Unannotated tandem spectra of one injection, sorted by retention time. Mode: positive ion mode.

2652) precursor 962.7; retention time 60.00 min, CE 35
strong (>30%): 706.3 898.9 947.8
medium (5-30%): 335.9 830.4 943.2 947.2

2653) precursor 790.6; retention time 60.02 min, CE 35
strong (>30%): 773.3
medium (5-30%): 349.1 376.4 426.4 761.5 776.8
weak (<5%): 287.6 291.2 340.3 407.2 425.4 464.4 561.3 581.1 639.3 702.9 705.1 727.7 729.4 737.6 755.0 771.8

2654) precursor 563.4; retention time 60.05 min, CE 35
strong (>30%): 331.4 393.3 401.1 429.8 475.0 478.0 504.8 505.6 519.7 544.2 545.5 546.6
medium (5-30%): 265.2 300.2 329.2 353.2 396.8 447.4 487.3 503.9 517.4 526.0

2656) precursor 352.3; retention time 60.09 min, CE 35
strong (>30%): 311.2 329.0
weak (<5%): 127.1 282.2 309.3 327.7 328.3 334.2

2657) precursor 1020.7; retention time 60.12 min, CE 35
strong (>30%): 736.2 884.5 889.8 921.2 1002.8
medium (5-30%): 376.3 433.2 446.8 561.2 612.5 660.4 685.3 790.3 816.1 907.3 976.5 979.8

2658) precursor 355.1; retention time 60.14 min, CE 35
strong (>30%): 267.0
medium (5-30%): 285.0 313.2 331.0 337.4
weak (<5%): 268.9 314.4 336.3 339.2

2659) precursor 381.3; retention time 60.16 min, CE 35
strong (>30%): 345.4 353.2 362.7 363.5
medium (5-30%): 151.2 156.3 199.3 224.9 233.4 239.4 247.0 296.3 309.2 321.4 324.4 335.1 337.6 338.6 339.4 352.2 354.0 361.1

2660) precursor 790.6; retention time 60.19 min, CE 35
strong (>30%): 772.4 773.4
medium (5-30%): 291.0 371.1 407.1 465.0 493.5 522.9 577.5 581.3 604.4 641.8 643.3 653.7 663.8 671.5 744.5 774.2 775.1
weak (<5%): 570.5 661.2 755.4

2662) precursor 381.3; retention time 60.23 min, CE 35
strong (>30%): 363.4
medium (5-30%): 211.3 212.9 218.2 239.2 253.2 301.3 309.1 321.7 325.1 335.8 339.7 344.8 353.3 354.2 361.2 362.6 364.2 365.5 367.7
weak (<5%): 134.9 319.3

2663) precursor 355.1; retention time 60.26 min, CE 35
strong (>30%): 267.0
medium (5-30%): 285.0 313.3 337.4
weak (<5%): 269.1 311.1 312.2 314.4 319.3 331.0 336.5 339.1

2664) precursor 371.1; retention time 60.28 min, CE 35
strong (>30%): 355.1
medium (5-30%): 353.4
weak (<5%): 129.1 241.2 282.2 283.2 327.4 329.2 343.5 352.3

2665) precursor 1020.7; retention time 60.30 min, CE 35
strong (>30%): 591.6 959.6 1002.5
medium (5-30%): 368.4 477.8 683.7 696.8 819.0 982.3 985.7 1003.6

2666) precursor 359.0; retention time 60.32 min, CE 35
strong (>30%): 340.5 341.1
medium (5-30%): 268.1 269.1 270.0 271.2 302.3 313.4 327.1 331.2
weak (<5%): 230.3 232.2 239.2 285.2 286.3 288.8 291.1 315.3 329.4 342.4 345.3 359.0

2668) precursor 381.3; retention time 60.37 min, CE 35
strong (>30%): 362.7 363.3
medium (5-30%): 171.0 225.1 226.7 267.1 299.4 309.4 310.6 318.8 320.7 336.2 337.1 339.4 340.9 345.4 347.3 353.0 360.3 364.0
weak (<5%): 264.3 355.6

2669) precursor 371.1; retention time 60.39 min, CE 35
strong (>30%): 355.1
weak (<5%): 258.9 267.0 278.8 282.1 283.1 325.8 352.2 353.2

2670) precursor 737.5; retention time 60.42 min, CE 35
strong (>30%): 513.1 603.7 662.6 679.7 719.5 720.5
medium (5-30%): 389.4 445.6 487.6 505.6 545.5 561.6 563.3 564.8 604.6 619.7 621.9 661.5 674.6 694.6 716.8 717.4

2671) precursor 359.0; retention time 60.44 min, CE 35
strong (>30%): 269.0 341.1
medium (5-30%): 267.9 270.0 271.0 289.0 326.9 340.4 342.3
weak (<5%): 260.4 267.0 287.8 291.1 300.2 313.2 314.7 317.1 318.2 323.3 330.6 331.4 345.0

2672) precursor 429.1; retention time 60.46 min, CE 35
strong (>30%): 341.1
medium (5-30%): 358.6 369.3 383.3 410.4 411.3
weak (<5%): 207.1 285.4 316.2 319.0 325.2 350.1 354.9 357.3 370.2 371.3 381.5 382.3 386.9 387.8 400.5 419.5

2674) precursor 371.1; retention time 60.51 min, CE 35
strong (>30%): 355.1
weak (<5%): 129.1 325.0 352.6 353.4

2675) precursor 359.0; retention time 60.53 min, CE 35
strong (>30%): 270.0 341.0
medium (5-30%): 229.0 268.0 269.1 271.1 287.7 288.9 313.3 316.6 318.0 326.9 331.3 358.7
weak (<5%): 284.6 299.1 300.0 312.5 330.2 339.2 342.2 343.3

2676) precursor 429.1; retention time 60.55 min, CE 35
strong (>30%): 341.1
medium (5-30%): 358.5 383.3
weak (<5%): 208.8 283.0 319.1 341.8 361.0 369.2 370.2 381.7 382.4 387.2 400.4 401.2 409.2 410.3 411.1 412.0 413.2 420.4

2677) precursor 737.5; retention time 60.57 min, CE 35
strong (>30%): 334.2 387.4 389.7 403.5 445.8 447.5 482.1 487.5 603.7 617.7 623.7 661.6 678.1 691.0 692.6 701.8 714.9 717.0 718.7 719.4 720.5 724.0

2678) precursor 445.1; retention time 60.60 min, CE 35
strong (>30%): 427.4 429.1
medium (5-30%): 341.1 381.4 399.3 401.1 416.3 425.7 426.5 435.5
weak (<5%): 317.1 323.2 333.8 352.2 357.4 373.3 377.4 398.2 403.8 414.1 421.4 422.2

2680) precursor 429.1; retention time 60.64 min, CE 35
strong (>30%): 341.0
medium (5-30%): 358.8
weak (<5%): 319.0 351.2 358.0 382.1 383.0 387.2 388.2 401.4 410.5 411.1 413.2 419.8

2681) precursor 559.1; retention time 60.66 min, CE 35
strong (>30%): 540.2 541.4
medium (5-30%): 233.1 277.3 335.9 337.0 395.8 401.2 404.0 459.8 465.3 497.1 499.3 511.3 512.8 517.9 530.2 539.1 542.3 543.1 549.4 559.3

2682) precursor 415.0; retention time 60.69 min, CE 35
strong (>30%): 327.0
medium (5-30%): 345.0 369.3 396.2 397.2
weak (<5%): 299.3 301.2 306.4 319.1 344.2 355.6 360.9 373.2 374.0 379.3 385.9 395.3 399.1

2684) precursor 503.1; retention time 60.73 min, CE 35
strong (>30%): 281.1 415.1
medium (5-30%): 340.7 397.3 461.3 484.1 485.1
weak (<5%): 221.2 265.2 298.8 341.4 345.7 361.3 387.4 429.5 443.3 444.2 456.1 457.1 483.2 486.5 502.8

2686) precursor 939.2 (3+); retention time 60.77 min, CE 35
strong (>30%): 526.4 535.7 641.5 676.9 893.6 1007.5 1069.7 1074.5 1091.0 1125.5 1135.7 1168.7 1169.6 1171.2 1236.6 1237.6 1282.8 1285.9 1335.6 1352.9 1451.9 1463.8

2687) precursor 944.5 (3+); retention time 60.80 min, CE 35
strong (>30%): 923.7
medium (5-30%): 492.0 535.5 536.2 585.1 670.6 741.0 751.1 781.6 899.3 909.1 926.6 1070.6 1082.6 1091.5 1168.8 1281.9 1353.0 1452.0 1453.4
weak (<5%): 917.4 1551.2

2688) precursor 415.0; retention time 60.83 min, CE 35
strong (>30%): 327.0
medium (5-30%): 344.8 396.5 397.3
weak (<5%): 227.3 343.9 369.2 370.1 374.2 386.7 398.3 399.1

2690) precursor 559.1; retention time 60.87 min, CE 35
strong (>30%): 500.2 513.0 514.2 540.2 541.1
medium (5-30%): 278.4 359.4 466.1 475.1 491.2 511.2 515.4 516.4 518.3 523.1 524.1 527.3 528.6 531.3 538.6 542.1 544.2

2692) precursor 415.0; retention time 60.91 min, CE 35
strong (>30%): 327.0
medium (5-30%): 345.0 396.2 397.0
weak (<5%): 301.5 341.0 342.9 344.3 369.2 373.3 386.2 397.7 399.1

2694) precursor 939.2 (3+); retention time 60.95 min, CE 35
strong (>30%): 585.0 669.4 765.5 768.1 794.2 903.9 921.4 923.9 1074.4 1090.8 1125.2 1135.6 1169.1 1171.0 1236.7 1237.9 1281.5 1283.1 1347.9 1352.9 1452.0 1453.0

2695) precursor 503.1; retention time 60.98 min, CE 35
strong (>30%): 281.1
medium (5-30%): 221.1 265.1 298.8 341.2 415.1 484.9
weak (<5%): 331.2 367.2 397.5 438.1 444.0 458.9 460.9 461.9 465.8 473.2 483.0 483.9 486.1 494.2 503.2

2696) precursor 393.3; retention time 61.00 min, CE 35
strong (>30%): 352.0 374.9 376.0
medium (5-30%): 134.0 235.0 269.4 281.2 311.0 315.2 333.8 335.3 347.0 349.1 350.1 353.0 362.9 364.6 365.3 369.4 372.9 383.9 385.1

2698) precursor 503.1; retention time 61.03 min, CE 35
strong (>30%): 281.2 415.2
medium (5-30%): 221.1 298.2 341.1 485.1
weak (<5%): 249.1 265.1 298.9 407.1 414.5 443.1 443.9 456.4 457.2 461.3 462.1 467.0 479.4 484.2 486.3 503.0

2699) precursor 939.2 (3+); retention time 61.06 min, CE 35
strong (>30%): 526.7 535.3 585.0 669.5 765.3 893.5 903.1 906.3 920.7 965.3 1069.7 1074.7 1090.8 1091.4 1125.1 1236.6 1237.4 1281.9 1286.2 1336.0 1451.9 1464.0

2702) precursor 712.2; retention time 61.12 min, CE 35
strong (>30%): 542.3
medium (5-30%): 526.4 527.5 543.4 694.0
weak (<5%): 283.3 327.0 356.3 370.3 372.4 446.4 498.7 512.5 540.4 613.8 629.3 632.2 652.7 668.6 691.9 693.1 695.1

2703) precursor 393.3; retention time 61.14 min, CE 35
strong (>30%): 375.0
medium (5-30%): 133.9 281.3 333.9 347.1 352.0 357.0 365.1 373.1 374.0 376.0
weak (<5%): 246.5 253.1 255.9 277.4 310.1 311.4 319.0 325.1 343.8 349.0 358.1

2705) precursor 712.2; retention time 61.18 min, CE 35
strong (>30%): 526.3 542.4
medium (5-30%): 527.5 541.6 543.5 652.8
weak (<5%): 356.1 446.3 540.3 631.4 632.3 665.2 666.0 667.0 668.8 671.3 684.9 691.9 693.8 694.4 695.1 698.6

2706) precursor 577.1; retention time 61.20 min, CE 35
strong (>30%): 221.1 281.0 355.2 415.0 530.9 533.3 558.6 559.5
medium (5-30%): 265.2 267.1 427.3 489.1 517.3 518.0 529.9 535.6 536.2 538.1 539.0 540.5 546.6 576.9

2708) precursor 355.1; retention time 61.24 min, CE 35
strong (>30%): 267.1
medium (5-30%): 285.1
weak (<5%): 268.9 284.4 337.0 339.2 354.8

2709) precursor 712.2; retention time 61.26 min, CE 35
strong (>30%): 526.3 542.3
medium (5-30%): 541.4 543.4 652.8 693.9 695.1 699.1
weak (<5%): 356.5 370.4 372.4 498.4 527.4 619.6 635.2 665.9 668.2 676.2 677.6 688.8 691.2 703.3

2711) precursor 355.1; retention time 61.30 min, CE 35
strong (>30%): 267.0
medium (5-30%): 285.0
weak (<5%): 269.1 311.2 314.0 336.9 339.1

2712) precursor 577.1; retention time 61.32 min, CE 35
strong (>30%): 221.1 281.1 355.0 488.9 517.1 518.1 558.8 559.5
medium (5-30%): 415.1 442.4 513.7 528.1 531.4 532.3 533.0 535.8 541.3 547.0 552.8 557.5 560.3 561.8

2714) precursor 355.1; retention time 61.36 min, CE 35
strong (>30%): 267.0
medium (5-30%): 284.9
weak (<5%): 336.9 339.1

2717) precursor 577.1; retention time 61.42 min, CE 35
strong (>30%): 355.2 558.8
medium (5-30%): 221.0 266.9 281.2 369.1 415.2 489.2 504.6 517.1 518.1 519.3 529.1 531.1 533.3 535.8 542.5 548.6 557.3 559.5 560.6 574.8

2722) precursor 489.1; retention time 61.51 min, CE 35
strong (>30%): 401.0
medium (5-30%): 429.9 470.9
weak (<5%): 385.3 414.6 418.2 418.9 428.4 434.9 438.6 443.1 445.2 446.1 452.7 454.2 469.0 470.1 471.8

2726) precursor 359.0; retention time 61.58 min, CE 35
strong (>30%): 341.0
medium (5-30%): 268.0 269.0 270.0 271.1 317.9 327.1 343.2
weak (<5%): 287.2 288.1 289.1 299.1 300.6 314.8 317.3 323.1 328.2 331.0 339.0 342.2 349.4 359.2

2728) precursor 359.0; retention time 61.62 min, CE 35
strong (>30%): 341.0
medium (5-30%): 268.1 269.0 270.1 327.0
weak (<5%): 271.1 278.1 284.8 287.0 288.1 300.0 312.4 313.3 314.5 318.0 321.1 330.1 339.0 342.0 343.0 350.3 359.2

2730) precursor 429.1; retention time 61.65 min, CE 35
strong (>30%): 341.1
medium (5-30%): 358.8 410.9
weak (<5%): 208.9 319.1 357.7 383.1 392.9 410.2 419.8

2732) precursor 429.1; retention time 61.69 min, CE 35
strong (>30%): 341.1
medium (5-30%): 319.0 358.8 410.9
weak (<5%): 209.0 357.7 369.8 383.1 385.0 392.6 409.1 411.9 428.9

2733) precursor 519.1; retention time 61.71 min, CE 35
strong (>30%): 281.1 500.3 501.1 503.1
medium (5-30%): 341.2 405.1 414.9 455.0 459.3 459.9 472.3 473.0 475.3 477.2 478.0 482.6 483.2 490.6 495.1 498.8 502.2 518.9

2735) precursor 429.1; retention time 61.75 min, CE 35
strong (>30%): 341.0
medium (5-30%): 319.0 358.8 410.9
weak (<5%): 358.0 387.8 428.7

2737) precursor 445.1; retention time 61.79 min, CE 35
strong (>30%): 429.0
medium (5-30%): 341.1 426.9
weak (<5%): 351.0 371.2 385.2 386.1 398.9 401.2 403.9 404.6 408.9 417.0 425.0 435.7 444.7 445.3

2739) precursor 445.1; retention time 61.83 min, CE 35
strong (>30%): 429.0
medium (5-30%): 341.1 426.9
weak (<5%): 221.0 347.4 357.8 385.9 387.1 398.9 403.4 404.0 409.0 424.6 444.9

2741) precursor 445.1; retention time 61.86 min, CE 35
strong (>30%): 429.1
medium (5-30%): 341.1 426.9
weak (<5%): 357.2 358.5 363.1 371.1 381.7 386.1 397.5 399.1 400.1 401.0 403.9 408.9 419.6 425.2 427.9 445.0

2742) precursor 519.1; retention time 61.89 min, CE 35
strong (>30%): 281.1 500.9 503.1
medium (5-30%): 382.8 415.2 451.2 459.3 460.0 473.1 474.3 475.1 478.0 482.1 483.0 495.1 497.6 498.9 502.0 507.2 509.9 519.0
weak (<5%): 314.9

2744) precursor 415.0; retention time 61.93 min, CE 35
strong (>30%): 327.0
medium (5-30%): 344.9 397.0
weak (<5%): 343.8 354.9 369.1 373.9 396.4 398.4 399.1

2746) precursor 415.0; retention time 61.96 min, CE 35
strong (>30%): 327.0
medium (5-30%): 344.9 397.0 399.1
weak (<5%): 344.0 369.1 371.0 374.1 396.3 414.7

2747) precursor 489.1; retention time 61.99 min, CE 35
strong (>30%): 401.0
medium (5-30%): 418.3 447.9 470.8
weak (<5%): 363.0 390.3 404.2 419.0 428.9 430.1 436.7 442.6 443.2 444.1 450.8 452.6 469.1 471.7 489.0

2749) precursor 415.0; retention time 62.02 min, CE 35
strong (>30%): 327.0
medium (5-30%): 344.9 396.8
weak (<5%): 344.1 370.9 399.2

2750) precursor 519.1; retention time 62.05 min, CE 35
strong (>30%): 281.2 500.8
medium (5-30%): 405.1 460.1 463.0 472.8 474.8 477.5 499.1 501.9 503.1 508.3 518.9
weak (<5%): 265.0 381.2 417.2 425.2 446.8 459.1 475.8 483.1 519.5

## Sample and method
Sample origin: Homo sapiens
Instrument: Thermo LTQ XL
Study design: In-gel proteomic characterization of pooled exercise-induced sweat to deepen coverage of the sweat protein content. Pooled sweat was separated on two SDS-PAGE gels with different loading (peptide-based vs protein-based), and gel slices were analysed.
Material: sweat
Fraction: gel slice N
Treatment: exercise on treadmill
Method: gel loaded with 2ug_Protein
Data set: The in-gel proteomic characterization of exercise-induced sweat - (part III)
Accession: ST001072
